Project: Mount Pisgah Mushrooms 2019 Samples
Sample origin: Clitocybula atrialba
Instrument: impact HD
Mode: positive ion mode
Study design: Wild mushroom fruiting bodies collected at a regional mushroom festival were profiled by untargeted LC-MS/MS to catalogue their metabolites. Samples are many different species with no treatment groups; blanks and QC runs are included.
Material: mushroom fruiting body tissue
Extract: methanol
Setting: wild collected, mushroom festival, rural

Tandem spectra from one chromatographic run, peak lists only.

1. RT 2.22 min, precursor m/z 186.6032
intense (25-100%): 105.041	114.075	185.086. moderate (5-25%): 72.047	79.021	97.046	103.026	105.016	127.006	144.056.

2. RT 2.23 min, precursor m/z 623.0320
intense (25-100%): 477.985	540.003	558.015	623.032. moderate (5-25%): 393.962	413.970	415.965	455.983	475.988	541.006.

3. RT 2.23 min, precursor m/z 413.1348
intense (25-100%): 136.036	162.019	281.086. moderate (5-25%): 127.006	190.101	208.040	234.098	235.098. faint (0-5%): 110.044	137.040.

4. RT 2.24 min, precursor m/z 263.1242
intense (25-100%): 116.043	120.053. moderate (5-25%): 103.025	121.057	130.039	132.020	157.052	158.036	160.053	175.066.

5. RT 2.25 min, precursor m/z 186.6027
intense (25-100%): 105.041	114.075. moderate (5-25%): 72.047	79.021	97.046	103.025	105.017	106.044	185.087. faint (0-5%): 77.004.

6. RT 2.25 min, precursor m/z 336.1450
intense (25-100%): 105.004	114.075	126.029	144.041	161.069	176.049. moderate (5-25%): 97.045	110.043	134.034	234.056.

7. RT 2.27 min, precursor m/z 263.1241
intense (25-100%): 116.043	120.053. moderate (5-25%): 70.031	103.025	121.056	157.053	158.037. faint (0-5%): 130.038	136.051	175.064.

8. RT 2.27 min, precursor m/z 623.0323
intense (25-100%): 477.984	540.004	558.016	623.031. moderate (5-25%): 393.961	413.969	415.965	455.982	475.990	541.006.

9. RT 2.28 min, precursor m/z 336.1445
intense (25-100%): 105.004	114.075	126.028	144.041	176.049. moderate (5-25%): 110.043	114.027	134.036	161.069	234.053.

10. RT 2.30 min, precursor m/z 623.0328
intense (25-100%): 477.985	540.004	558.014	623.032. moderate (5-25%): 331.943	393.964	413.971	415.965	455.985	475.991.

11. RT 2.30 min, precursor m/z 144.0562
intense (25-100%): 115.026	128.023	144.055. moderate (5-25%): 91.023	103.025	111.993	113.000	116.031	117.035	142.040.

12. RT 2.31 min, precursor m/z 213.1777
intense (25-100%): 91.023	114.100. moderate (5-25%): 84.049	84.928	95.032	97.046	136.052	151.100	211.124	211.164.

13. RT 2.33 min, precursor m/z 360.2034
intense (25-100%): 86.065	183.092	201.104	358.128. moderate (5-25%): 84.012	102.026	129.076	132.074	136.050	138.065.

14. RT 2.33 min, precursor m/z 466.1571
intense (25-100%): 129.076	135.042	136.050	165.033	182.059	185.076	381.154. moderate (5-25%): 116.043	320.130	365.133.

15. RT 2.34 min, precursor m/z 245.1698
intense (25-100%): 84.049	86.065	105.041	120.055	144.056. moderate (5-25%): 110.042	114.073	129.074	130.041	132.053.

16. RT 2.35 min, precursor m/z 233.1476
intense (25-100%): 105.041	134.071. moderate (5-25%): 100.046	106.044	144.056. faint (0-5%): 86.029	103.025	117.043	135.075	231.133.

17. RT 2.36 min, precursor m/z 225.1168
intense (25-100%): 80.017	105.041	109.047	110.046	114.074	122.068	124.013	151.062	153.078	165.116.

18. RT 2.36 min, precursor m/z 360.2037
intense (25-100%): 358.127. moderate (5-25%): 86.064	102.027	110.042	129.075	183.093	201.104	261.017	287.087	299.163.

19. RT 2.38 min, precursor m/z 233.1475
intense (25-100%): 105.041	134.071. moderate (5-25%): 100.047	103.025	106.044	144.056. faint (0-5%): 86.065	117.041	143.049	231.131.

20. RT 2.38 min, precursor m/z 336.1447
intense (25-100%): 105.005	126.029	134.033	144.041	161.069	176.049. moderate (5-25%): 110.043	114.075	120.054	122.032.

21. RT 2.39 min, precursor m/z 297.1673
intense (25-100%): 167.132	297.168. moderate (5-25%): 119.022	120.054	129.076	137.046	151.099	167.060	193.113	241.104.

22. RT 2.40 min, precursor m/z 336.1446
intense (25-100%): 105.004	126.028	134.035	161.069	176.049. moderate (5-25%): 84.012	84.049	114.075	129.075	144.041.

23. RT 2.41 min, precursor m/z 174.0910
intense (25-100%): 86.064. moderate (5-25%): 69.035	87.067	105.042	128.082	130.041	133.061	143.050	144.058	158.066.

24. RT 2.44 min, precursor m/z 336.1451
intense (25-100%): 105.004	126.028	144.041	161.069	176.049. moderate (5-25%): 90.024	110.044	114.026	122.033	134.033.

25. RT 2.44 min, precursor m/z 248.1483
intense (25-100%): 144.056	248.148. moderate (5-25%): 86.065	105.040	109.995	146.072	147.080	148.086	166.064. faint (0-5%): 132.055.

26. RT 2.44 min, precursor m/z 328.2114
intense (25-100%): 70.031	86.065	105.042	129.077	169.111	201.119	215.121	265.176. moderate (5-25%): 110.043	183.128.

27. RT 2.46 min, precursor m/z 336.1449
intense (25-100%): 105.004	126.028	144.041	176.049. moderate (5-25%): 84.013	106.008	114.027	122.033	134.034	161.069.

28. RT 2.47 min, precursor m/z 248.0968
intense (25-100%): 105.041	144.056. moderate (5-25%): 86.065	97.993	109.995	135.065	145.060	148.088	166.063	184.076.

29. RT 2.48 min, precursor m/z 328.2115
intense (25-100%): 70.031	86.064	105.041	136.050	169.111	201.119	215.122	229.139	265.175	285.181.

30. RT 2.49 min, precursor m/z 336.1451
intense (25-100%): 105.005	120.054	126.029	129.076	134.035	144.041	161.069	176.049. moderate (5-25%): 110.043	114.074.

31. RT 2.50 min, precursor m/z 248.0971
intense (25-100%): 144.056. moderate (5-25%): 105.041	145.060	148.088. faint (0-5%): 84.048	86.029	86.065	117.042	135.068	147.079.

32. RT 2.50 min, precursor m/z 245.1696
intense (25-100%): 144.056. moderate (5-25%): 86.065	105.041	145.060	148.089. faint (0-5%): 86.028	117.042	143.047	160.054	229.117.

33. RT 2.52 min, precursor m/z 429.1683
intense (25-100%): 429.168. moderate (5-25%): 86.065	120.053	129.076	144.056	171.090	237.069	284.147	308.110	358.128.

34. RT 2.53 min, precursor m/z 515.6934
intense (25-100%): 86.065	116.042	129.076	136.050	187.088	201.102	213.105	215.120	229.138	326.194.

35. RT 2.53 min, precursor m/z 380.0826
intense (25-100%): 120.053	204.029	214.014	216.028	233.057	334.076	336.088	380.083. moderate (5-25%): 86.064	231.041.

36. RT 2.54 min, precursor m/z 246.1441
intense (25-100%): 105.041	144.056	148.088. moderate (5-25%): 145.058. faint (0-5%): 84.048	86.028	106.044	117.042	149.091	229.116.

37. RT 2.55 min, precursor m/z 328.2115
intense (25-100%): 70.031	169.111	215.121	265.176. moderate (5-25%): 86.065	105.041	136.050	144.056	201.119	266.179.

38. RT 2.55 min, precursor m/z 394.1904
intense (25-100%): 120.054	126.029	129.076	136.050	163.053	234.094. moderate (5-25%): 86.065	145.041	161.068	201.103.

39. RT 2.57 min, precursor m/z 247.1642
intense (25-100%): 105.041	148.088. moderate (5-25%): 103.025	106.044	132.054	142.040	144.056	149.090	160.052	245.149.

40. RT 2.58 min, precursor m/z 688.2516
intense (25-100%): 136.050	162.032	182.060	208.043	282.099. moderate (5-25%): 165.033	180.044	237.075	328.106	463.182.

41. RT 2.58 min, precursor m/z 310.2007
intense (25-100%): 129.076	207.130	225.142. moderate (5-25%): 86.028	110.042	136.051	137.046	165.116	181.075	310.201.

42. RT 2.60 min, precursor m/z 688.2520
intense (25-100%): 136.050	162.032	182.060	208.042	282.098. moderate (5-25%): 165.032	180.044	237.073	328.107	463.181.

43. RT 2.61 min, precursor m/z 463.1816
intense (25-100%): 86.064	110.043	136.050	162.032	208.041	234.096	239.097	282.098	420.179. moderate (5-25%): 319.130.

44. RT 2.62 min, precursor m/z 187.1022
intense (25-100%): 105.041. moderate (5-25%): 77.006	79.021	103.025	105.015	106.044	187.103. faint (0-5%): 95.017.

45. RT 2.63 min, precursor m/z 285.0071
intense (25-100%): 92.019	108.015	155.988	283.188. moderate (5-25%): 105.041	110.033	129.990	153.078	195.093	213.106.

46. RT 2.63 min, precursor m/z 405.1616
intense (25-100%): 95.055	137.070	160.020	284.136. moderate (5-25%): 109.073	134.002	136.051	155.084	285.140	305.083.

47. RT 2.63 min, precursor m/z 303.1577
intense (25-100%): 105.040	139.061	303.157. moderate (5-25%): 86.065	129.076	136.050	159.069	242.159	266.171	301.209.

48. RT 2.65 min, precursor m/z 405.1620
intense (25-100%): 95.055	137.070	160.019	284.136. moderate (5-25%): 134.001	136.050	155.083	165.069	285.139	305.083.

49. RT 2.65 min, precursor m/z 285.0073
intense (25-100%): 92.019	108.016	155.988	283.188. moderate (5-25%): 105.041	129.990	144.056	153.078	165.116	195.093.

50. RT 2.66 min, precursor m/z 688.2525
intense (25-100%): 136.050	162.032	180.044	182.060	208.041	282.098	328.107. moderate (5-25%): 165.032	237.074	463.181.

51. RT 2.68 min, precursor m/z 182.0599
intense (25-100%): 91.023	95.019	119.021	123.017	136.049. moderate (5-25%): 77.006	92.027	103.026	107.021	111.063.

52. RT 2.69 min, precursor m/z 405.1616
intense (25-100%): 95.055	136.050	137.071	160.019	162.032	284.135	305.083. moderate (5-25%): 134.001	155.083	285.138.

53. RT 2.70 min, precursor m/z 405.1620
intense (25-100%): 95.055	137.071	160.020	284.136. moderate (5-25%): 109.073	119.058	134.001	136.050	155.083	285.139.

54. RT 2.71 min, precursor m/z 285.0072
intense (25-100%): 92.019	108.016	155.988. moderate (5-25%): 105.041	109.019	110.032	129.991	165.116	213.105	283.187.

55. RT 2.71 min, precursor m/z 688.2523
intense (25-100%): 136.050	182.059	282.099	405.162. moderate (5-25%): 162.032	165.031	208.043	283.103	284.137	336.145.

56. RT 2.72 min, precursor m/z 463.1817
intense (25-100%): 70.031	86.064	110.042	120.053	129.076	136.050	144.057	162.031	234.095	461.232.

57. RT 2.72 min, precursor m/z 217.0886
intense (25-100%): 83.017	111.015	155.047	173.058. moderate (5-25%): 99.014	101.030	113.031	127.048	132.018	178.028.

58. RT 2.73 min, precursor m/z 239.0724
intense (25-100%): 149.083	169.075	239.071. moderate (5-25%): 105.041	123.065	149.048	151.062	153.114	167.059	237.178.

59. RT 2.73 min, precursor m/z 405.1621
intense (25-100%): 95.056	137.071	160.020	284.136. moderate (5-25%): 109.072	119.058	134.002	155.083	165.069	285.139.

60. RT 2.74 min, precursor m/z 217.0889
intense (25-100%): 83.017	111.015	155.046	173.059. moderate (5-25%): 99.015	101.031	113.032	127.048	141.045	217.088.
